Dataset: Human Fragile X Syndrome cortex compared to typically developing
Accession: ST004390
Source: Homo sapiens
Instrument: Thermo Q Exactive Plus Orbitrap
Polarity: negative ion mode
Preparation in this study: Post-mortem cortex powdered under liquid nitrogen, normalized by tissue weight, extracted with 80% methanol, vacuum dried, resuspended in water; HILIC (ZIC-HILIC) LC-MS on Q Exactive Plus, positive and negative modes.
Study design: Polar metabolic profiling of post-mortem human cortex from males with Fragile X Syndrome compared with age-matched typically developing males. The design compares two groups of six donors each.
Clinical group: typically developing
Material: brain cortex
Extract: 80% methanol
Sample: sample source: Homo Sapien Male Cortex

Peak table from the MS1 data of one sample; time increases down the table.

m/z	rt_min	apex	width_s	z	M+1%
276.109	8.95	5.3e4	18	-	-
488.163	8.95	4.8e4	16	-	-
634.154	8.95	7.5e4	17	1	25
337.078	8.95	4.6e4	27	1	13
185.056	8.97	4.2e5	21	-	-
216.135	8.97	1.9e5	13	-	-
186.025	8.97	1.8e5	27	-	-
146.064	8.97	1.1e5	6	-	-
146.057	8.97	1.0e5	10	-	-
556.165	8.97	8.4e4	15	1	22
386.062	8.97	6.8e4	16	-	-
676.094	8.97	5.6e4	14	-	-
317.030	8.97	5.1e4	4	-	-
478.090	8.97	4.2e4	4	-	-
454.171	8.97	1.0e5	14	1	18
335.003	8.97	8.9e4	15	-	-
371.071	8.99	2.9e5	16	1	12
143.107	8.99	2.7e5	90	-	-
301.066	8.99	2.1e5	14	1	9
323.092	8.99	7.1e4	18	-	-
240.112	8.99	5.4e4	18	-	-
174.052	9.02	4.3e5	4	-	-
87.044	9.02	1.2e5	339	-	-
304.115	9.02	1.0e5	32	-	-
160.060	9.02	1.0e5	11	-	-
91.027	9.02	1.0e5	77	-	-
274.152	9.02	7.8e4	21	1	7
516.158	9.02	5.2e4	10	-	-
229.998	9.02	4.9e4	4	-	-
247.039	9.02	1.7e5	14	1	5
662.149	9.02	5.8e4	16	1	25
369.068	9.02	4.3e4	20	-	-
174.066	9.04	2.8e5	7	-	-
334.126	9.04	2.7e5	14	1	20
199.072	9.04	1.4e5	16	-	-
113.034	9.04	9.3e4	50	-	-
131.979	9.04	8.8e4	10	-	-
80.964	9.04	7.7e4	21	-	-
272.054	9.04	6.9e4	17	-	-
91.039	9.04	6.4e4	7	-	-
